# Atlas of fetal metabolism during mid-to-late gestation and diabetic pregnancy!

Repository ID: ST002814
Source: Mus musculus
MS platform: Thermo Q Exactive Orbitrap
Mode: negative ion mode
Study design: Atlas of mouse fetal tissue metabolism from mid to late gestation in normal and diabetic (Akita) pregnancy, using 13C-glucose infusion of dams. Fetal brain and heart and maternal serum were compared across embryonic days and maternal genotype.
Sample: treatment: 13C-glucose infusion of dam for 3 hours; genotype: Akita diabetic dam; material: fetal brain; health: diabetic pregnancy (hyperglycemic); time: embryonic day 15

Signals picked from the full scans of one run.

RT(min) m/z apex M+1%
4.95 357.1327 2.2e4 -
4.95 350.1194 2.1e4 -
4.95 166.0457 1.7e4 -
4.95 186.0758 1.6e4 -
5.01 320.1605 1.5e5 19
5.01 146.0924 6.4e4 -
5.01 176.0009 5.4e4 -
5.01 209.0227 5.2e4 -
5.01 146.0507 4.4e4 -
5.01 216.0980 3.5e4 -
5.01 369.0598 3.4e4 -
5.01 241.0375 3.2e4 -
5.01 436.1509 2.5e4 -
5.01 372.1166 1.9e4 -
5.01 289.0548 1.8e4 -
5.01 374.1144 1.6e4 -
5.01 168.0400 1.5e4 -
5.05 225.0634 2.3e5 12
5.05 414.1693 1.3e5 19
5.05 429.1527 6.1e4 -
5.05 146.0235 5.9e4 -
5.05 265.0564 3.8e4 -
5.05 206.0763 3.0e4 -
5.05 125.9895 3.0e4 -
5.05 336.0776 2.9e4 -
5.05 377.0466 2.9e4 -
5.05 182.0558 2.6e4 -
5.05 226.0381 2.2e4 -
5.05 204.0788 2.1e4 -
5.05 142.0648 2.0e4 -
5.05 337.0431 1.9e4 -
5.05 168.0571 1.6e4 -
5.05 146.9720 1.5e4 -
5.11 298.9556 1.5e5 -
5.11 185.0206 6.6e4 -
5.11 180.0323 5.6e4 -
5.11 125.0268 4.9e4 -
5.11 329.0650 4.7e4 -
5.11 124.9747 4.6e4 -
5.11 299.0070 4.1e4 -
5.11 387.1161 4.0e4 -
5.11 315.0380 3.9e4 -
5.11 230.1024 3.8e4 -
5.11 203.0504 3.7e4 -
5.11 407.1711 3.6e4 -
5.11 116.0491 3.3e4 -
5.11 203.0912 2.8e4 -
5.11 316.1155 2.7e4 -
5.11 264.0870 2.0e4 -
5.11 359.0747 2.0e4 -
5.11 300.9521 1.9e4 -
5.11 163.0236 1.8e4 -
5.11 141.0655 1.5e4 -
5.16 389.0840 1.7e5 -
5.16 315.0019 1.6e5 11
5.16 259.1292 1.3e5 -
5.16 155.0447 1.2e5 -
5.16 425.1084 1.1e5 -
5.16 338.0720 9.8e4 -
5.16 346.0898 9.8e4 -
5.16 99.0072 9.2e4 -
5.16 344.0741 9.2e4 -
5.16 403.1109 8.1e4 -
5.16 154.0495 7.0e4 -
5.16 467.1170 5.0e4 -
5.16 347.0172 4.2e4 -
5.16 203.0055 4.0e4 -
5.16 404.1661 3.7e4 -
5.16 336.0564 3.5e4 -
5.16 433.1214 3.4e4 -
5.16 223.0449 3.0e4 -
5.16 199.0767 2.3e4 -
5.16 242.0423 2.2e4 -
5.16 346.0801 1.9e4 -
5.16 437.1677 1.9e4 -
5.16 124.9702 1.8e4 -
5.16 340.1293 1.7e4 -
5.16 350.1082 1.5e4 -
5.21 303.0105 1.9e5 -
5.21 380.9875 1.0e5 -
5.21 325.0352 8.0e4 -
5.21 225.0329 6.6e4 -
5.21 80.9728 5.8e4 -
5.21 407.0672 5.4e4 -
5.21 302.0143 4.7e4 -
5.21 381.0664 3.1e4 -
5.21 379.0144 2.8e4 -
5.21 185.0287 2.7e4 -
5.21 447.0901 2.1e4 -
5.21 166.1115 1.9e4 -
5.21 80.0103 1.8e4 -
5.21 170.0807 1.8e4 -
5.21 158.1254 1.7e4 -
5.21 224.0367 1.6e4 -
5.26 410.1243 2.1e5 -
5.26 421.0634 1.9e5 13
5.26 317.0173 1.8e5 -
5.26 199.0054 1.6e5 -
5.26 390.0792 1.1e5 -
5.26 182.9872 9.1e4 -
